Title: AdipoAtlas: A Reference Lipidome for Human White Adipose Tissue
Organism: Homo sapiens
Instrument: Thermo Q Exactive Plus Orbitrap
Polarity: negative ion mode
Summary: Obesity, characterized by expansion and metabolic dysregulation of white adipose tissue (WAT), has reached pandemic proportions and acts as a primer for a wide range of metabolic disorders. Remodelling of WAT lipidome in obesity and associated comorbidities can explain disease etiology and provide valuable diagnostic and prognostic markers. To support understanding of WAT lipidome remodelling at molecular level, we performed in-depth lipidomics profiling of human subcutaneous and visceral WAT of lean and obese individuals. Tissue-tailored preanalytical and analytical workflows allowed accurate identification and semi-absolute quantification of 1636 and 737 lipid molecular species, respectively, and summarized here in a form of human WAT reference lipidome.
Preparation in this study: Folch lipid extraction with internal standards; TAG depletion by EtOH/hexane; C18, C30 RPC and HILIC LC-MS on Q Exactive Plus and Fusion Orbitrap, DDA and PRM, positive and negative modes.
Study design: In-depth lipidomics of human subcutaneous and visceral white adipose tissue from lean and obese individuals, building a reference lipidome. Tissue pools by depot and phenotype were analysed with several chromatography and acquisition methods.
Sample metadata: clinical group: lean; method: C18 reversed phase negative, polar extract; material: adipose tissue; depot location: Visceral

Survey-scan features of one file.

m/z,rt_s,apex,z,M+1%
734.829,711,4.1e4,-,-
118.102,711,4.1e4,-,-
542.364,712,1.0e5,1,49
724.873,712,5.9e4,-,-
531.883,712,4.4e4,-,-
634.891,713,4.0e4,-,-
712.839,713,7.8e4,-,-
497.401,713,7.7e4,-,-
310.931,714,8.9e5,-,-
446.906,714,6.3e5,-,-
588.898,714,2.3e5,1,13
718.856,714,1.1e5,-,-
656.885,714,1.0e5,-,-
498.916,714,8.3e4,1,20
583.884,714,4.7e4,-,-
854.830,714,3.9e4,-,-
380.863,715,4.4e4,-,-
594.854,715,4.1e4,-,-
656.825,715,4.5e4,-,-
537.901,715,4.0e4,-,-
472.420,716,9.5e4,-,-
176.923,716,4.9e4,-,-
708.826,716,4.5e4,-,-
333.898,716,4.2e4,-,-
333.938,716,8.7e4,-,-
312.875,716,5.5e4,-,-
588.837,719,6.3e4,-,-
265.951,719,5.7e4,-,-
493.336,719,1.5e5,1,33
646.857,720,5.5e4,-,-
228.903,720,5.4e4,-,-
356.924,722,6.0e4,-,-
915.599,724,4.8e5,1,60
961.605,724,3.3e5,1,62
951.576,724,1.5e5,1,72
762.540,724,6.5e4,1,43
978.595,724,4.8e4,1,72
421.311,727,5.0e4,-,-
204.124,732,4.7e4,-,-
159.939,733,7.3e4,-,-
516.427,733,2.8e5,1,27
587.236,733,2.2e5,1,27
505.332,733,1.1e5,1,36
384.193,733,6.3e4,-,-
461.364,733,6.2e4,-,-
128.035,733,5.2e4,-,-
507.401,733,5.0e4,-,-
533.417,733,4.3e4,-,-
482.213,734,1.1e5,-,-
351.252,734,4.8e4,-,-
403.167,734,4.4e4,-,-
392.195,734,4.1e4,-,-
481.209,734,5.8e4,-,-
420.243,734,4.5e4,-,-
309.280,735,1.6e5,1,23
352.255,735,9.6e4,1,21
187.942,735,6.7e4,-,-
508.395,735,4.2e4,-,-
284.268,736,5.0e5,1,18
283.264,736,3.1e5,-,-
186.929,736,2.6e5,-,-
414.225,736,8.1e4,1,26
556.217,736,6.3e4,-,-
413.222,736,4.9e4,-,-
265.148,736,6.3e4,-,-
115.921,737,1.2e6,-,-
160.935,737,3.1e5,-,-
139.007,737,3.0e5,-,-
506.398,737,1.3e5,-,-
101.934,737,1.1e5,-,-
550.201,737,1.1e5,1,25
618.374,737,1.0e5,1,33
446.242,737,6.5e4,-,-
652.465,737,5.8e4,1,43
115.021,737,4.6e4,-,-
549.197,737,4.4e4,-,-
325.184,737,4.3e4,-,-
591.355,737,2.4e5,1,31
159.976,737,2.2e5,-,-
108.935,737,2.1e5,-,-
601.384,737,1.4e5,1,37
618.188,737,1.3e5,1,23
156.981,737,9.2e4,-,-
466.235,737,9.1e4,1,28
686.175,737,7.4e4,1,27
617.184,737,6.5e4,-,-
602.210,737,6.0e4,-,-
651.462,737,5.6e4,-,-
398.248,737,5.0e4,-,-
624.205,737,4.9e4,1,28
417.244,737,4.5e4,-,-
465.232,737,4.4e4,-,-
754.163,737,4.0e4,-,-
136.863,738,8.7e5,-,-
117.919,738,4.1e4,-,-
534.223,738,4.0e4,-,-
293.176,738,8.5e4,-,-
418.247,739,8.3e4,-,-
160.974,739,6.4e4,-,-
116.921,739,1.7e5,-,-
134.875,739,4.2e4,-,-
113.926,739,4.2e4,-,-
413.196,741,6.0e4,-,-
412.192,741,4.3e4,-,-
545.226,744,8.9e5,1,28
507.351,744,5.8e4,-,-
134.865,747,1.3e6,-,-
618.374,747,6.0e4,-,-
310.931,748,7.6e5,-,-
311.296,748,5.6e4,-,-
134.865,750,1.3e6,-,-
617.370,750,1.5e5,-,-
627.399,750,3.5e5,1,34
644.389,751,7.7e4,-,-
619.367,751,4.6e4,-,-
310.931,753,8.3e5,-,-
955.594,753,1.6e5,1,74
588.837,753,5.9e4,-,-
169.833,753,4.1e4,-,-
304.914,754,2.3e5,-,-
718.856,754,1.1e5,-,-
486.416,754,7.3e4,-,-
598.855,754,6.9e4,-,-
461.364,754,4.3e4,-,-
444.891,756,6.0e4,-,-
134.866,756,4.8e5,-,-
316.887,756,1.0e5,-,-
646.857,756,6.2e4,-,-
780.826,757,4.7e4,-,-
656.825,757,4.0e4,-,-
786.843,759,5.1e4,-,-
167.837,759,4.9e4,-,-
121.944,759,4.1e4,-,-
380.863,759,3.9e4,-,-
712.839,760,6.8e4,-,-
724.873,760,5.2e4,-,-
232.764,761,1.5e5,-,-
234.761,761,1.1e5,-,-
530.867,761,9.1e4,-,-
298.887,761,5.5e4,-,-
957.610,761,1.7e5,1,63
520.850,764,7.0e4,-,-
526.867,764,6.3e4,-,-
356.888,764,4.5e4,-,-
512.878,764,4.5e4,-,-
216.937,765,6.9e4,-,-
507.350,767,1.9e5,1,28
506.353,767,4.7e4,-,-
409.311,771,8.1e4,1,34
593.406,772,9.9e4,1,46
749.462,772,4.3e4,1,45
821.461,772,4.1e4,-,-
840.524,773,2.4e5,1,47
919.544,773,2.2e5,1,34
827.478,773,1.9e5,1,39
986.528,773,1.2e5,-,-
631.479,773,8.9e4,-,-
963.453,773,5.5e4,-,-
889.449,773,4.9e4,-,-
867.543,773,4.7e4,1,51
852.560,774,2.2e5,1,23
908.512,774,4.8e4,1,48
759.491,774,3.7e5,1,46
896.469,774,5.0e4,-,-
804.547,775,1.4e5,1,49
987.532,775,5.6e4,-,-
206.973,775,4.4e5,1,5
681.474,777,4.7e4,-,-
851.557,777,8.4e5,-,-
918.541,777,4.5e5,-,-
895.466,777,9.5e4,-,-
173.926,777,5.8e4,-,-
842.521,778,6.5e4,-,-
158.978,783,7.2e5,-,-
310.931,784,8.2e5,-,-
169.833,787,4.1e4,-,-
216.937,789,6.1e4,-,-
134.865,790,1.3e6,-,-
750.422,797,4.3e4,-,-
756.488,799,1.0e6,-,-
814.447,799,4.3e4,1,47
824.476,799,2.3e5,1,52
746.459,799,1.2e5,-,-
678.472,800,1.1e6,1,38
802.478,800,1.8e5,-,-
706.494,800,1.4e5,-,-
643.497,800,6.7e4,1,29
748.455,800,4.0e4,-,-
757.491,800,4.5e5,1,24
705.491,801,3.5e5,-,-
642.493,801,1.6e5,-,-
803.481,801,9.5e4,1,29
747.463,801,5.0e4,-,-
134.866,803,4.7e5,-,-
136.863,805,8.3e5,-,-
446.377,805,4.0e4,1,48
644.851,809,1.2e5,-,-
302.899,810,6.3e4,-,-
144.895,810,4.8e4,-,-
401.925,812,6.6e4,-,-
327.921,812,4.8e4,-,-
364.878,813,5.3e4,-,-
146.966,813,1.3e5,-,-
580.866,814,4.0e4,-,-
506.861,815,5.7e4,-,-
576.864,816,1.7e5,-,-
354.909,816,4.5e4,-,-
394.892,816,9.5e4,-,-
370.887,816,8.1e4,-,-
640.839,816,7.5e4,-,-
780.826,816,5.5e4,-,-
170.833,816,5.0e4,-,-
566.834,816,4.4e4,-,-
225.897,817,4.0e4,-,-
514.893,818,5.8e5,-,-
508.876,818,2.1e5,-,-
230.766,818,1.4e5,-,-
142.896,818,9.1e4,-,-
588.837,818,6.5e4,-,-
574.849,818,4.2e4,-,-
430.928,819,1.3e5,-,-
498.916,819,9.0e4,-,-
656.825,819,4.9e4,-,-
300.902,819,1.7e5,-,-
234.912,819,5.9e4,-,-
236.759,819,4.3e4,-,-
323.909,819,3.9e4,-,-
102.957,820,4.3e5,-,-
520.910,820,4.2e5,-,-
238.932,820,3.8e5,-,-
169.833,820,4.1e4,-,-
594.843,820,4.0e4,-,-
134.865,821,1.3e6,-,-
420.900,821,3.9e4,-,-
129.976,821,3.4e5,-,-
215.868,821,4.1e4,-,-
243.953,821,4.0e4,-,-
234.761,822,1.5e5,-,-
708.826,822,5.2e4,-,-
226.963,823,8.5e4,-,-
104.954,823,1.7e5,-,-
243.947,824,7.5e4,-,-
259.934,824,6.0e4,-,-
714.844,824,4.1e4,-,-
232.764,824,1.6e5,-,-
352.912,824,8.9e4,-,-
134.865,825,1.3e6,-,-
180.973,825,6.8e5,-,-
666.842,825,5.7e4,-,-
447.909,826,6.4e4,-,-
288.936,827,1.2e5,-,-
167.837,827,4.5e4,-,-
378.918,828,1.1e6,-,-
310.931,828,9.3e5,-,-
158.978,828,7.1e5,-,-
265.951,828,6.8e4,-,-
134.865,828,1.3e6,-,-
308.916,828,1.4e5,-,-
333.938,828,1.0e5,-,-
500.853,828,4.8e4,-,-
254.917,829,2.6e5,-,-
368.889,829,2.4e5,1,7
446.906,829,6.7e5,-,-
510.881,829,1.7e5,-,-
232.915,829,1.5e5,-,-
444.891,829,7.7e4,-,-
395.908,829,6.1e4,-,-
582.881,830,3.8e5,-,-
442.894,830,2.1e5,-,-
197.963,830,7.7e4,-,-
384.935,832,8.4e5,-,-
440.889,832,2.3e5,-,-
372.901,832,1.5e5,-,-
468.897,832,1.1e5,-,-
458.879,832,9.7e4,1,24
239.949,832,4.4e4,-,-
358.861,832,4.0e4,-,-
216.937,832,7.8e4,-,-
148.950,832,6.6e4,-,-
306.919,833,4.5e5,-,-
436.877,834,1.7e5,-,-
379.922,834,8.2e4,-,-
374.906,834,2.4e5,-,-
572.852,834,1.2e5,-,-
578.869,834,1.1e5,-,-
296.890,834,8.8e4,-,-
284.925,834,6.0e4,-,-
363.942,835,6.0e4,-,-
521.914,835,4.6e4,-,-
240.929,835,1.3e5,-,-
170.944,835,8.9e4,-,-
376.904,836,9.1e4,-,-
119.947,836,1.0e5,-,-
504.864,837,1.5e5,-,-
400.909,837,8.7e4,-,-
646.857,837,6.5e4,-,-
598.855,838,7.5e4,-,-
463.896,839,4.1e4,-,-
438.874,839,6.2e4,-,-
512.878,839,5.9e4,-,-
469.913,841,5.4e4,-,-
451.292,842,1.4e5,-,-
609.170,842,4.6e4,-,-
453.926,843,6.0e4,-,-
629.415,843,5.3e4,1,28
134.865,844,1.3e6,-,-
531.883,844,4.0e4,-,-
432.865,844,4.5e4,-,-
337.311,846,4.6e4,-,-
448.850,846,4.1e4,-,-
769.503,847,4.5e4,-,-
134.866,848,4.5e5,-,-
298.887,848,5.5e4,-,-
318.952,848,3.9e4,-,-
322.904,849,2.0e5,-,-
536.884,849,9.2e4,-,-
656.885,850,1.4e5,-,-
452.923,851,6.8e5,-,-
312.876,851,5.5e4,-,-
594.854,851,5.3e4,-,-
310.931,853,8.9e5,-,-
583.884,853,4.6e4,-,-
385.939,856,6.5e4,-,-
228.903,856,5.9e4,-,-
712.839,859,6.8e4,-,-
424.912,861,8.5e4,-,-
115.921,862,5.7e5,-,-
595.439,862,3.9e4,-,-
310.931,862,8.8e5,-,-
566.903,862,8.8e4,-,-
724.873,862,7.5e4,-,-
553.447,862,6.4e4,-,-
634.891,862,5.1e4,-,-
246.936,862,4.4e4,-,-
615.336,862,4.1e4,-,-
718.856,863,1.2e5,-,-
462.880,863,8.6e4,-,-
526.867,863,7.6e4,-,-
264.934,863,5.3e4,-,-
594.435,863,1.2e5,-,-
551.447,863,4.7e4,-,-
596.411,864,7.7e4,1,27
560.886,864,6.8e4,-,-
250.965,864,4.4e4,-,-
570.474,864,4.0e4,-,-
640.425,865,1.5e5,-,-
515.897,865,5.8e4,-,-
543.438,865,8.6e5,1,37
588.898,865,2.9e5,1,13
650.868,865,2.1e5,-,-
480.442,865,2.0e5,1,33
786.843,865,7.4e4,-,-
604.872,865,7.3e4,-,-
628.874,865,6.4e4,-,-
134.866,866,7.8e5,-,-
672.859,866,4.8e4,-,-
552.444,866,1.6e5,-,-
854.830,866,4.6e4,-,-
792.860,866,4.0e4,-,-
537.900,866,4.0e4,-,-
492.899,867,7.6e4,-,-
498.847,867,4.1e4,-,-
332.922,867,9.7e4,-,-
641.428,867,7.4e4,-,-
625.365,868,4.2e4,-,-
239.060,871,4.6e4,-,-
1207.766,875,5.3e4,1,99
216.937,876,5.9e4,-,-
505.372,877,5.9e4,1,34
819.518,877,7.3e4,-,-
160.976,879,1.1e5,-,-
709.506,879,5.1e4,-,-
917.480,879,4.5e4,-,-
787.522,880,3.4e5,1,51
693.471,880,6.9e4,1,38
991.484,880,5.7e4,-,-
1059.472,880,4.1e4,-,-
216.937,881,5.2e4,-,-
849.492,881,4.0e4,1,38
985.467,881,4.0e4,1,39
855.509,881,2.0e5,1,49
923.497,881,1.1e5,1,48
659.511,881,5.3e4,1,47
379.322,888,1.2e5,1,25
943.495,891,3.9e4,-,-
653.515,892,5.5e5,1,47
813.538,892,3.0e5,1,43
795.518,892,8.5e4,-,-
685.526,892,4.9e4,1,43
949.512,892,8.8e4,1,51
881.525,893,1.7e5,1,42
722.498,893,7.1e4,-,-
689.492,893,7.0e4,1,41
796.521,893,4.2e4,-,-
735.521,893,4.1e4,-,-
435.348,894,5.1e4,-,-
1017.500,896,5.1e4,-,-
748.513,898,1.9e5,-,-
528.442,898,1.0e5,-,-
528.483,898,8.6e4,-,-
